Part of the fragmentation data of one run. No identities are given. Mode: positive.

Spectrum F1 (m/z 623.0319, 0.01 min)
[289.9471]=6
[290.9231]=7
[331.9514]=16
[349.9632]=5
[351.9579]=7
[373.9605]=5
[393.9683]=16
[413.9720]=14
[415.9716]=14
[433.9896]=7
[455.9878]=8
[475.9922]=18
[477.9915]=22
[478.9885]=7
[493.9997]=6
[540.0053]=99
[541.0059]=13
[542.0248]=5
[558.0159]=25
[559.0173]=8
[602.0188]=10
[623.0320]=100

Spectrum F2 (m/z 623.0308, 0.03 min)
[206.9714]=5
[208.9679]=6
[248.9772]=6
[268.9200]=5
[269.9358]=5
[288.9326]=6
[289.9460]=9
[331.9531]=9
[351.9587]=6
[353.9550]=7
[393.9718]=24
[413.9755]=19
[415.9713]=14
[455.9863]=20
[457.9870]=7
[475.9931]=23
[477.9901]=23
[478.9807]=6
[540.0059]=85
[541.0097]=19
[558.0183]=24
[623.0302]=100

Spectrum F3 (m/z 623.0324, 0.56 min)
[125.9914]=7
[186.9633]=6
[269.9349]=6
[289.9414]=9
[331.9515]=10
[333.9482]=7
[352.9475]=6
[353.9523]=6
[373.9642]=7
[393.9722]=11
[395.9668]=6
[413.9751]=10
[415.9742]=17
[455.9851]=17
[457.9847]=6
[475.9927]=17
[477.9896]=38
[478.9912]=7
[540.0074]=100
[541.0090]=10
[558.0168]=31
[623.0319]=82

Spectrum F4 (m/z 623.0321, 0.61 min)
[125.9935]=8
[168.0061]=7
[268.9325]=6
[269.9339]=11
[289.9435]=7
[290.0099]=6
[291.9390]=7
[309.9455]=7
[331.9539]=16
[351.9566]=11
[393.9697]=16
[413.9767]=14
[415.9727]=16
[455.9859]=18
[457.9893]=9
[475.9920]=20
[477.9934]=51
[478.9826]=10
[540.0081]=100
[541.0069]=10
[558.0181]=40
[623.0308]=98

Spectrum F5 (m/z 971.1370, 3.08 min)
[48.9878]=10
[106.0775]=11
[136.0605]=12
[160.0434]=30
[161.0453]=9
[174.0521]=9
[192.0429]=14
[192.0467]=13
[211.0660]=12
[247.1258]=10
[302.8298]=9
[350.1130]=64
[350.1769]=10
[351.1165]=17
[352.1182]=9
[432.1577]=9
[622.0292]=100
[623.0304]=22
[624.0401]=15
[688.2524]=9
[699.6422]=9
[797.8156]=9

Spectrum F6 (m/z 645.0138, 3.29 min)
[84.0444]=33
[126.0513]=31
[214.0767]=28
[227.1227]=25
[269.1819]=29
[283.1180]=24
[301.2062]=26
[302.1419]=25
[310.1066]=24
[345.0887]=23
[347.0968]=32
[358.1558]=38
[427.0364]=26
[443.0655]=31
[450.0388]=37
[459.0661]=37
[471.2507]=29
[508.2510]=31
[564.7515]=29
[576.7191]=24
[643.4468]=24
[645.0137]=100

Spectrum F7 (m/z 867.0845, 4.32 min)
[203.0535]=12
[246.0623]=100
[247.0650]=16
[248.8477]=12
[254.1598]=11
[256.0394]=12
[312.0175]=12
[325.1774]=11
[326.9254]=11
[327.2310]=12
[367.2701]=12
[501.1593]=11
[520.9996]=11
[579.1182]=12
[624.2889]=11
[644.0170]=49
[645.0170]=12
[646.0196]=14
[678.8458]=11
[702.5903]=11
[708.9435]=13
[848.3113]=12

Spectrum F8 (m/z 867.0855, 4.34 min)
[195.0966]=11
[202.9911]=8
[216.0913]=10
[246.0631]=100
[247.0607]=15
[249.1017]=8
[252.1607]=8
[295.1442]=10
[297.0461]=9
[378.0067]=10
[429.1711]=9
[550.2341]=9
[568.9685]=10
[581.0955]=8
[644.0085]=43
[645.0192]=31
[663.8110]=9
[667.6938]=7
[697.9504]=9
[712.9027]=9
[755.1882]=8
[832.1193]=9

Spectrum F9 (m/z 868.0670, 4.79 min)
[169.1389]=8
[207.0556]=11
[219.0497]=9
[247.0473]=100
[248.0526]=35
[249.0513]=17
[249.9399]=8
[269.0335]=8
[379.7941]=8
[534.0432]=8
[538.4117]=9
[546.8953]=11
[589.2941]=9
[594.9294]=10
[602.0735]=8
[631.0065]=8
[644.0093]=75
[645.0084]=29
[646.0003]=9
[699.0005]=8
[765.0143]=8
[779.3934]=8

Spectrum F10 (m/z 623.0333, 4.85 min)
[125.9921]=7
[269.9353]=9
[309.9474]=9
[331.9616]=8
[349.9606]=7
[351.9613]=8
[352.9413]=8
[391.9664]=8
[393.9725]=7
[413.9749]=11
[415.9698]=14
[455.9897]=14
[456.9977]=8
[475.9931]=22
[477.9857]=35
[478.9837]=7
[494.0034]=8
[540.0048]=100
[540.0791]=8
[541.0107]=19
[558.0173]=20
[623.0317]=83

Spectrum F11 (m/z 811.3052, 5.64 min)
[107.9757]=12
[151.0367]=9
[171.1382]=10
[203.1072]=10
[219.0998]=10
[299.8414]=9
[322.8655]=11
[352.9543]=11
[396.7425]=9
[409.1565]=21
[417.2299]=11
[425.1353]=100
[426.1392]=25
[426.1764]=17
[427.1314]=13
[508.9905]=11
[511.1096]=11
[551.5123]=10
[625.2026]=10
[647.0571]=10
[675.0541]=11
[693.0745]=14

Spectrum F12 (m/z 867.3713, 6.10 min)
[110.0658]=1
[123.0352]=2
[124.1213]=2
[129.0551]=2
[144.0633]=2
[194.9519]=2
[246.1889]=2
[250.1064]=2
[370.2622]=2
[386.0998]=2
[405.7492]=2
[437.1904]=5
[437.2409]=2
[438.1904]=4
[453.1650]=100
[453.2342]=2
[454.0947]=2
[454.1715]=33
[454.2365]=2
[455.1679]=18
[456.1721]=7
[529.0976]=2

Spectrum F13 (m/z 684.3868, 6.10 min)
[45.9543]=4
[95.0088]=4
[133.0626]=5
[161.0577]=5
[229.0708]=5
[258.0916]=4
[268.1679]=18
[269.1680]=4
[270.1400]=4
[270.1840]=100
[270.2282]=5
[271.1874]=21
[272.1940]=10
[307.0890]=4
[325.0477]=5
[381.2248]=5
[437.1910]=19
[438.1964]=6
[438.2659]=4
[477.0200]=5
[620.9941]=4
[622.0199]=4

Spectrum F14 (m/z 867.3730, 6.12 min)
[115.0343]=2
[134.8366]=2
[326.0201]=2
[339.7401]=2
[382.3633]=3
[414.3640]=2
[437.1981]=8
[438.1988]=5
[449.7055]=2
[451.4820]=2
[452.6528]=2
[453.1667]=100
[454.1700]=23
[454.2442]=2
[455.1668]=10
[456.1636]=3
[457.2193]=2
[628.9511]=2
[675.0696]=2
[723.0388]=2
[723.2206]=2
[807.3782]=2

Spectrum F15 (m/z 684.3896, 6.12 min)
[136.0304]=10
[173.8247]=15
[177.1162]=14
[240.9615]=11
[266.9782]=12
[268.1714]=29
[269.1709]=15
[270.1841]=100
[270.2347]=18
[271.1863]=45
[279.1150]=10
[300.2029]=11
[345.1624]=14
[354.3675]=13
[437.1928]=31
[438.1991]=18
[439.1907]=10
[475.2074]=11
[484.0407]=13
[517.1541]=12
[622.0436]=11
[626.9536]=12

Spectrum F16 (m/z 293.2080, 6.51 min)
[69.0294]=5
[105.0421]=6
[117.0603]=6
[143.0870]=5
[155.0731]=5
[159.0679]=32
[160.0768]=5
[167.0761]=6
[168.0822]=13
[169.0591]=6
[172.0759]=6
[183.0683]=12
[184.0755]=100
[185.0286]=6
[185.0820]=42
[196.0791]=5
[197.0833]=5
[198.0931]=5
[208.0726]=5
[210.0892]=15
[224.1106]=5
[288.8803]=5

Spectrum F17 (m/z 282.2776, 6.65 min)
[106.0961]=7
[125.0958]=7
[130.0623]=6
[133.0974]=7
[154.9389]=6
[159.0694]=12
[160.0707]=6
[167.0696]=7
[168.0763]=15
[172.0754]=15
[173.0750]=6
[182.0554]=7
[182.1010]=7
[183.0573]=7
[184.0748]=100
[184.1401]=6
[185.0817]=30
[186.0919]=18
[198.0889]=11
[198.1154]=6
[199.0937]=8
[200.1071]=7

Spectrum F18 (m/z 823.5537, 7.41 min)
[167.0001]=4
[180.0545]=4
[184.0672]=10
[186.0820]=4
[191.9937]=4
[211.2070]=4
[213.1413]=5
[294.3423]=5
[332.1436]=5
[381.2444]=4
[435.3875]=4
[457.1602]=4
[526.4271]=4
[527.3194]=100
[527.3776]=9
[528.3199]=24
[529.2038]=4
[529.3367]=10
[530.9064]=4
[545.2052]=4
[711.3540]=4
[725.6182]=4

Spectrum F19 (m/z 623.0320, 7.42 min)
[212.9135]=7
[250.9020]=6
[269.9379]=8
[291.9438]=7
[311.9459]=7
[329.9499]=7
[333.9420]=9
[373.9720]=6
[391.9681]=9
[393.9692]=20
[413.9787]=14
[415.9777]=13
[416.9572]=8
[455.9867]=16
[475.9907]=25
[477.9880]=34
[478.9877]=6
[540.0060]=87
[541.0012]=10
[558.0149]=20
[559.0182]=8
[623.0312]=100

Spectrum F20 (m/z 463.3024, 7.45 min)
[125.0557]=10
[127.0331]=8
[134.9707]=12
[136.9316]=10
[142.0521]=11
[145.0411]=12
[215.0903]=8
[218.0655]=8
[222.8797]=10
[279.1120]=12
[281.1249]=9
[287.0116]=13
[310.8529]=9
[318.9877]=11
[337.1476]=8
[345.2303]=11
[386.2881]=9
[406.1707]=9
[426.6876]=11
[435.2756]=11
[450.8449]=9
[463.3035]=100

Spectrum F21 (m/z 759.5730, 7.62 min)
[130.0873]=12
[142.9515]=12
[155.0107]=10
[156.9572]=11
[164.9233]=10
[176.0309]=9
[179.8813]=11
[184.0720]=100
[185.0716]=11
[187.0732]=9
[268.9474]=9
[377.9145]=10
[381.3073]=9
[461.1604]=9
[546.9988]=10
[597.2119]=10
[637.1097]=10
[641.0848]=9
[662.3632]=9
[723.3875]=11
[746.3163]=11
[759.5708]=13

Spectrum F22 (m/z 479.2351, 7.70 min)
[95.0845]=12
[121.0665]=11
[123.1166]=20
[141.0147]=37
[183.9969]=9
[193.1080]=9
[194.0234]=10
[222.1115]=11
[263.1249]=100
[267.0075]=12
[290.6906]=11
[310.1253]=33
[357.2436]=11
[380.3990]=10
[385.2334]=28
[386.2343]=15
[388.2399]=9
[423.3062]=10
[432.2350]=24
[432.2818]=9
[476.2958]=10
[479.2294]=11

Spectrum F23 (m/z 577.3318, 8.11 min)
[97.0270]=14
[129.0995]=10
[151.1346]=11
[189.1097]=11
[192.1425]=11
[215.0932]=10
[219.0677]=14
[233.1078]=24
[233.1754]=13
[305.8264]=10
[307.1001]=16
[331.1880]=10
[366.2652]=12
[376.9951]=10
[379.1690]=100
[380.1745]=21
[407.1982]=35
[408.2054]=12
[495.3979]=13
[532.5155]=11
[546.4036]=11
[574.3828]=13

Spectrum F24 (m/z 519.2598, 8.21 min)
[118.0712]=9
[121.0338]=11
[133.0836]=11
[138.1229]=13
[173.0160]=9
[180.1320]=10
[186.1390]=13
[212.9702]=10
[252.2683]=10
[260.9712]=12
[264.2668]=12
[288.0971]=9
[297.3205]=9
[307.1116]=10
[365.1741]=11
[393.2386]=9
[437.2770]=11
[469.4275]=10
[493.1591]=9
[516.3414]=14
[517.3718]=11
[519.2558]=100

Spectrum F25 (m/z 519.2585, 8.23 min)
[99.0446]=11
[106.9661]=12
[164.9132]=12
[172.0813]=10
[177.1272]=10
[208.8822]=10
[251.0516]=20
[262.9727]=10
[282.2762]=11
[284.1698]=10
[307.1101]=10
[334.1687]=11
[344.1740]=12
[345.3220]=13
[353.2838]=11
[363.1689]=35
[372.2321]=11
[411.2710]=11
[420.2450]=13
[462.1729]=11
[517.3586]=10
[519.2607]=100

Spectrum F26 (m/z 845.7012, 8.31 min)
[83.0161]=10
[104.1070]=9
[129.0509]=10
[145.0866]=12
[150.9953]=9
[184.0735]=100
[185.0756]=29
[204.0732]=13
[242.2812]=9
[264.2676]=12
[275.1507]=10
[298.1059]=10
[354.1097]=12
[414.4252]=10
[519.2637]=14
[520.2923]=11
[645.6276]=18
[662.6149]=20
[695.0392]=10
[705.6501]=11
[790.5170]=10
[842.3124]=9

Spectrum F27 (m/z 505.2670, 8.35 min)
[107.0113]=12
[124.1105]=25
[125.0980]=13
[125.8596]=10
[136.0515]=100
[137.1341]=12
[138.0490]=30
[138.1206]=10
[139.1418]=8
[153.1231]=10
[155.0058]=9
[162.0654]=22
[191.0831]=9
[221.1824]=8
[232.1415]=9
[275.1310]=9
[375.1678]=12
[380.3219]=14
[449.3647]=11
[502.2906]=8
[503.2837]=11
[503.3787]=12

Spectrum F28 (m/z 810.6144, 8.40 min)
[104.1049]=13
[125.0034]=17
[128.1512]=16
[137.1386]=13
[184.0717]=100
[185.0744]=22
[193.1964]=13
[200.8696]=15
[264.2827]=15
[334.2771]=17
[349.2184]=14
[364.1753]=19
[438.8867]=13
[481.2991]=13
[481.3635]=15
[551.5046]=13
[552.5073]=13
[575.4927]=13
[673.5986]=17
[725.5673]=14
[733.5861]=16
[785.4883]=14

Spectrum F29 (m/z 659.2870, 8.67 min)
[136.0607]=12
[146.0965]=12
[210.0791]=13
[247.2325]=11
[256.1192]=10
[279.2882]=11
[283.1084]=12
[309.2290]=11
[320.1926]=10
[364.9806]=12
[416.3499]=11
[469.2511]=11
[495.2646]=11
[525.1694]=11
[526.1985]=13
[551.3284]=18
[582.3668]=13
[583.2444]=21
[597.3819]=11
[607.3838]=21
[657.3793]=13
[659.2894]=100

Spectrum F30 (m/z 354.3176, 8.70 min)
[80.9749]=31
[93.0678]=40
[104.9648]=22
[111.0631]=35
[114.0898]=36
[123.1116]=31
[125.0002]=89
[133.9749]=28
[146.0485]=21
[158.0125]=35
[159.0683]=37
[168.0732]=36
[172.0770]=76
[173.0840]=23
[184.0719]=100
[185.0801]=29
[193.1884]=28
[253.2323]=32
[256.1637]=26
[264.2654]=34
[265.2858]=20
[352.2979]=20

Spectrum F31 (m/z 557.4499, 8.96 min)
[155.1295]=8
[203.1244]=7
[207.9264]=7
[215.1282]=8
[243.2786]=7
[273.2547]=10
[275.1903]=8
[299.0609]=8
[299.0918]=7
[301.2100]=100
[301.2754]=7
[302.2133]=22
[303.2132]=9
[325.1345]=10
[339.3046]=8
[345.2293]=7
[355.0618]=8
[405.8022]=7
[409.2252]=7
[516.2148]=8
[519.2590]=9
[553.3305]=9

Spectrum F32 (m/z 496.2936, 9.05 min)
[83.0831]=11
[87.0431]=9
[140.0712]=10
[185.1260]=11
[224.0178]=14
[237.1169]=13
[242.2874]=15
[253.1562]=11
[279.1452]=10
[337.1475]=10
[357.1537]=11
[363.1938]=11
[364.1718]=10
[369.3112]=9
[390.3090]=13
[435.2921]=13
[437.3226]=10
[457.2623]=12
[462.2024]=9
[485.1221]=11
[493.2099]=11
[496.2966]=100

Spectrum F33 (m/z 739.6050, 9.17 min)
[137.1318]=7
[164.0063]=15
[184.0457]=7
[184.0713]=32
[185.0773]=9
[185.1342]=7
[186.0756]=8
[195.1162]=7
[204.0914]=7
[232.1839]=9
[381.1792]=9
[381.2959]=100
[382.2978]=32
[383.2997]=7
[385.2237]=7
[402.2302]=7
[558.4786]=9
[575.5049]=8
[599.5007]=13
[682.4780]=16
[682.5172]=10
[697.3106]=7

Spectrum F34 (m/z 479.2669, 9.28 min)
[95.0847]=11
[101.0589]=11
[130.1577]=10
[137.1156]=11
[138.0951]=10
[182.1549]=10
[198.0262]=7
[203.0652]=10
[206.1961]=7
[227.1651]=12
[237.1999]=7
[254.8136]=8
[305.6948]=12
[311.1374]=11
[325.2856]=7
[353.2018]=13
[394.2608]=8
[395.0190]=10
[405.2784]=8
[477.4431]=8
[477.5169]=10
[479.2679]=100

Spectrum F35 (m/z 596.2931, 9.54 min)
[123.0763]=15
[137.0224]=11
[137.1248]=10
[141.0895]=10
[151.0296]=12
[167.1031]=12
[184.0700]=12
[212.0980]=12
[231.0646]=12
[310.3130]=19
[312.3174]=15
[327.3309]=13
[339.1620]=11
[423.3069]=13
[425.2109]=11
[498.3867]=11
[537.3235]=24
[538.2989]=12
[593.3351]=12
[593.3839]=11
[594.4703]=10
[596.2908]=100

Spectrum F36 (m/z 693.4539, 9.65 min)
[86.1054]=10
[87.0394]=9
[138.0528]=9
[139.0496]=9
[188.0968]=9
[195.0967]=9
[239.2337]=8
[279.1751]=9
[314.2866]=9
[364.1833]=8
[366.1396]=12
[437.2144]=13
[483.3769]=8
[505.3542]=25
[506.3549]=16
[510.5890]=9
[549.4877]=16
[550.4932]=9
[551.5015]=29
[552.5067]=12
[690.6230]=13
[693.4547]=100

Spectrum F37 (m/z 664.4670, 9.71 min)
[87.0421]=15
[155.0652]=16
[175.1590]=16
[200.1195]=24
[203.1227]=20
[229.1347]=17
[242.0494]=15
[252.3189]=15
[264.2671]=100
[382.3795]=15
[424.4857]=14
[478.1857]=15
[498.2758]=17
[524.4655]=19
[607.3859]=26
[608.3885]=15
[618.6135]=17
[630.6221]=51
[631.6218]=17
[648.6300]=59
[649.6278]=35
[661.6085]=20

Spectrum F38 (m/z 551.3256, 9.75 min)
[135.1118]=3
[139.1108]=3
[181.0967]=3
[184.2240]=4
[240.2345]=3
[243.2976]=3
[264.2658]=4
[267.1771]=3
[273.1565]=3
[278.2794]=3
[294.7556]=3
[377.2003]=3
[381.2573]=5
[382.1350]=3
[428.2994]=3
[468.6876]=4
[483.3775]=3
[530.3395]=4
[537.1181]=3
[548.4230]=3
[549.4629]=3
[551.3263]=100

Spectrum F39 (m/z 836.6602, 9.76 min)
[104.1051]=10
[117.0906]=10
[184.0733]=64
[185.0738]=16
[200.1270]=10
[204.1403]=9
[210.1167]=8
[233.1788]=9
[239.8926]=11
[256.2244]=9
[260.1597]=8
[282.2776]=9
[379.1641]=11
[464.1154]=9
[472.3054]=10
[774.5695]=9
[777.6487]=9
[779.3765]=8
[780.5820]=9
[782.5610]=8
[833.5842]=9
[836.6530]=100

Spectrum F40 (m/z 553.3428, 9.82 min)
[85.0645]=13
[99.0802]=13
[146.0581]=13
[149.0475]=18
[170.0894]=14
[174.1501]=15
[197.0760]=13
[200.0537]=13
[206.9187]=14
[243.1206]=13
[264.2667]=18
[285.2631]=14
[327.2097]=16
[349.1595]=17
[361.3022]=15
[371.1550]=13
[534.5636]=18
[550.6290]=47
[551.3278]=78
[551.3929]=14
[551.6304]=42
[553.3427]=100

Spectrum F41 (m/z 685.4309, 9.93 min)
[100.9448]=13
[109.1003]=12
[117.0925]=13
[158.1247]=15
[167.1080]=12
[203.1356]=12
[231.1760]=11
[233.1729]=16
[287.1899]=17
[362.2999]=13
[385.2063]=11
[411.3469]=12
[417.2463]=14
[477.3290]=12
[552.3092]=11
[591.3666]=11
[612.2084]=12
[617.4827]=13
[631.5814]=13
[670.5889]=12
[683.6657]=13
[685.4276]=100

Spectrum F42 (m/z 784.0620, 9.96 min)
[87.0431]=17
[115.0774]=16
[117.0917]=45
[175.1336]=25
[184.0732]=100
[185.0692]=12
[185.1179]=16
[186.1212]=30
[200.1183]=12
[215.1449]=15
[233.1724]=17
[234.1856]=17
[235.8269]=13
[242.2874]=23
[244.1649]=45
[255.1550]=12
[271.2113]=13
[292.2860]=13
[337.1913]=14
[369.7201]=13
[723.4947]=27
[781.5694]=17

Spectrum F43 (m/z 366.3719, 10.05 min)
[88.1072]=31
[93.0677]=39
[95.0845]=48
[97.0994]=59
[121.0950]=49
[122.0265]=33
[123.0784]=41
[163.1435]=43
[170.1567]=51
[183.1848]=47
[184.0658]=38
[198.1909]=44
[212.0456]=57
[212.2367]=31
[240.2432]=39
[281.1048]=34
[282.2786]=44
[296.2925]=39
[304.1703]=52
[324.3210]=45
[364.1831]=40
[366.3695]=100

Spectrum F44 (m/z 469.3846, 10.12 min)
[82.0697]=11
[95.0846]=14
[103.0550]=13
[134.0853]=12
[138.1439]=12
[175.0142]=12
[251.1203]=10
[277.1394]=13
[279.1917]=11
[289.1508]=14
[316.7903]=13
[324.8156]=14
[328.3217]=13
[338.3385]=10
[353.0518]=11
[380.8143]=11
[437.3933]=12
[466.5290]=11
[467.3243]=10
[467.4526]=11
[467.8825]=14
[469.3843]=100

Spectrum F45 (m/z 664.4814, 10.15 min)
[95.0853]=20
[115.0771]=12
[175.1317]=15
[211.2104]=16
[247.2369]=16
[252.2681]=40
[264.2661]=84
[265.2681]=22
[278.2834]=14
[282.2749]=18
[384.3839]=16
[420.2651]=13
[495.2630]=12
[523.4720]=48
[524.4698]=54
[525.4841]=12
[551.3270]=71
[552.3244]=20
[553.3365]=12
[607.3896]=100
[608.3885]=26
[609.3987]=13

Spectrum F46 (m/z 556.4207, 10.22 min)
[118.0872]=22
[123.1153]=30
[124.1103]=56
[140.1419]=12
[145.0867]=13
[191.1437]=11
[242.1370]=17
[253.2577]=12
[274.1603]=24
[283.2622]=100
[284.2625]=25
[310.2822]=13
[313.0687]=11
[356.3223]=21
[375.1719]=13
[445.2546]=12
[464.3507]=11
[485.3415]=11
[553.3635]=12
[553.5825]=11
[553.6396]=12
[554.3566]=11

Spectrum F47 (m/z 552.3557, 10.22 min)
[87.0469]=15
[90.9759]=14
[95.0827]=10
[124.1118]=10
[202.1229]=11
[274.1626]=10
[282.2810]=11
[283.2651]=42
[284.2936]=11
[285.3035]=13
[297.2610]=11
[299.3141]=13
[300.3094]=11
[301.1721]=11
[306.0526]=10
[313.1672]=10
[327.1847]=10
[349.3528]=12
[517.4671]=13
[550.5139]=10
[550.6280]=100
[552.3582]=39

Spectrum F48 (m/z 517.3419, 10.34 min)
[105.0709]=8
[242.2817]=7
[244.1542]=8
[251.0443]=81
[251.0892]=9
[252.0452]=13
[307.1078]=65
[308.1124]=16
[309.1176]=10
[363.1717]=100
[363.2218]=7
[363.4332]=7
[364.1743]=29
[366.1859]=8
[381.1857]=9
[382.1779]=8
[405.2065]=7
[419.2374]=7
[459.2633]=8
[515.3226]=10
[515.3556]=20
[515.4041]=11

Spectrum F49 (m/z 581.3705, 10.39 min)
[123.1165]=19
[149.0959]=16
[197.1149]=17
[219.0558]=17
[282.2780]=18
[283.1817]=20
[295.3082]=16
[310.3028]=16
[321.1784]=18
[337.1255]=16
[409.2975]=16
[437.2310]=17
[441.1638]=17
[442.2209]=16
[475.2728]=16
[495.3022]=16
[497.2770]=100
[498.2854]=24
[527.3350]=15
[531.5248]=15
[539.3193]=18
[540.3297]=22

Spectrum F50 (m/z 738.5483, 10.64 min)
[101.1109]=14
[131.0347]=16
[164.0038]=23
[184.0706]=73
[185.0830]=17
[194.9999]=17
[228.1311]=19
[265.2539]=13
[309.1281]=15
[352.2388]=14
[379.2534]=14
[415.2399]=17
[577.5159]=20
[619.5253]=29
[625.0059]=15
[664.8992]=14
[697.4826]=15
[711.0005]=14
[735.4430]=23
[735.5003]=27
[736.4601]=24
[738.5500]=100

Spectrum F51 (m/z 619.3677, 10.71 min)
[137.0339]=16
[199.1379]=16
[205.1551]=15
[213.1093]=18
[264.2678]=78
[283.3289]=13
[318.8882]=14
[329.2119]=13
[340.9212]=13
[351.1791]=17
[389.0200]=16
[465.2373]=16
[507.3284]=14
[540.0013]=28
[541.0025]=22
[558.0233]=16
[559.5085]=16
[599.4529]=16
[616.5615]=17
[617.4039]=22
[617.5756]=22
[619.3642]=100

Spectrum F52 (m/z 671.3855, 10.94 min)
[87.0434]=12
[97.0626]=14
[133.0885]=10
[137.0437]=13
[164.0085]=12
[168.1690]=10
[177.0905]=11
[190.1039]=10
[227.1205]=10
[288.2059]=10
[300.2903]=11
[313.1904]=20
[327.2322]=12
[398.9488]=10
[399.2387]=10
[408.3101]=9
[417.3372]=12
[518.4862]=10
[573.3748]=9
[646.4329]=9
[648.7144]=9
[671.3837]=100

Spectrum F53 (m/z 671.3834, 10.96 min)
[87.0408]=36
[184.8859]=16
[194.9751]=23
[264.2611]=27
[282.2802]=17
[295.1931]=15
[307.1951]=17
[311.2992]=17
[313.2172]=21
[344.7799]=20
[413.3063]=15
[439.2009]=16
[457.4041]=20
[481.3524]=18
[493.4387]=14
[551.3140]=20
[557.6192]=19
[589.3838]=16
[632.6234]=15
[646.0388]=15
[668.4517]=15
[671.3883]=100

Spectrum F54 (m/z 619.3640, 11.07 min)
[107.9696]=22
[127.1115]=26
[205.0811]=23
[248.9795]=22
[264.2585]=48
[291.9370]=32
[380.2868]=21
[386.9721]=23
[391.9701]=22
[393.9797]=29
[413.9757]=44
[415.9677]=27
[475.9939]=56
[477.9886]=30
[540.0052]=100
[540.0679]=25
[559.0123]=22
[573.3611]=34
[616.3968]=23
[616.5753]=35
[617.4583]=36
[619.3705]=94

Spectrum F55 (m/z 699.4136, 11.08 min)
[111.0463]=6
[132.0741]=6
[139.1340]=6
[157.1265]=6
[182.1922]=6
[184.0697]=10
[200.1154]=6
[206.1415]=6
[233.1784]=7
[255.2353]=6
[273.2053]=6
[282.2826]=6
[294.9395]=6
[359.2041]=6
[529.3730]=6
[589.3118]=5
[591.4105]=6
[645.3701]=8
[680.4836]=6
[696.2712]=5
[696.6279]=5
[699.4119]=100

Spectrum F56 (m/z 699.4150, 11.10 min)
[87.0450]=9
[88.0465]=11
[89.0540]=8
[115.0750]=10
[184.0707]=26
[184.8854]=9
[187.0704]=10
[200.1999]=8
[203.1358]=11
[216.9193]=8
[229.1442]=12
[273.2055]=11
[311.2878]=9
[357.2779]=9
[398.9914]=9
[475.2688]=8
[537.4722]=9
[576.5192]=8
[620.5449]=8
[655.4285]=8
[689.4535]=9
[699.4133]=100

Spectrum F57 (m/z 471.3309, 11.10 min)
[115.9660]=12
[168.1378]=14
[191.0309]=14
[218.9118]=11
[255.0862]=13
[268.8170]=13
[273.1562]=9
[281.9889]=9
[298.7619]=9
[302.9894]=16
[316.7939]=9
[318.7840]=13
[323.0696]=11
[329.3131]=10
[357.0111]=10
[391.3999]=12
[397.2937]=9
[416.2687]=11
[429.4146]=13
[469.3532]=19
[469.3881]=14
[471.3326]=100

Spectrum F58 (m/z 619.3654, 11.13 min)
[84.9598]=24
[143.0986]=23
[263.2622]=24
[264.2650]=24
[280.2584]=21
[321.8480]=21
[333.9570]=24
[384.0051]=24
[393.9696]=58
[413.9694]=27
[415.9797]=45
[433.9734]=33
[438.9862]=20
[475.9925]=36
[477.9904]=46
[540.0086]=61
[541.0070]=20
[558.0184]=38
[604.6301]=23
[616.5635]=28
[617.4775]=25
[619.3649]=100

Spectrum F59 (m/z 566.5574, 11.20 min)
[89.0577]=13
[93.0658]=12
[95.0835]=13
[158.9583]=12
[200.9514]=12
[243.9301]=13
[252.2711]=17
[253.2724]=19
[264.2682]=85
[265.2689]=28
[282.2802]=61
[282.3176]=12
[292.2927]=18
[298.9679]=13
[299.3007]=12
[310.3081]=100
[310.8668]=12
[311.3009]=19
[311.3086]=17
[538.5047]=11
[548.5336]=18
[564.5502]=18

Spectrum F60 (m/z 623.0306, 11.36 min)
[165.0920]=13
[262.2476]=14
[264.2692]=38
[310.0127]=16
[331.9557]=13
[393.9788]=17
[427.2179]=14
[455.1059]=14
[455.9885]=15
[477.9899]=23
[478.9768]=13
[540.0059]=100
[541.0098]=27
[542.0079]=19
[545.4009]=13
[549.3076]=16
[558.0134]=24
[559.0338]=15
[595.7459]=16
[620.3710]=21
[621.4490]=13
[623.0334]=76

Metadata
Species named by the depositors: Homo sapiens
Instrument: maXis
Preparation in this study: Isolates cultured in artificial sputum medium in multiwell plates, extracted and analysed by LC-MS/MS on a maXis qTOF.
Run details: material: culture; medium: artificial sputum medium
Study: CF Strains ASM Media
Repository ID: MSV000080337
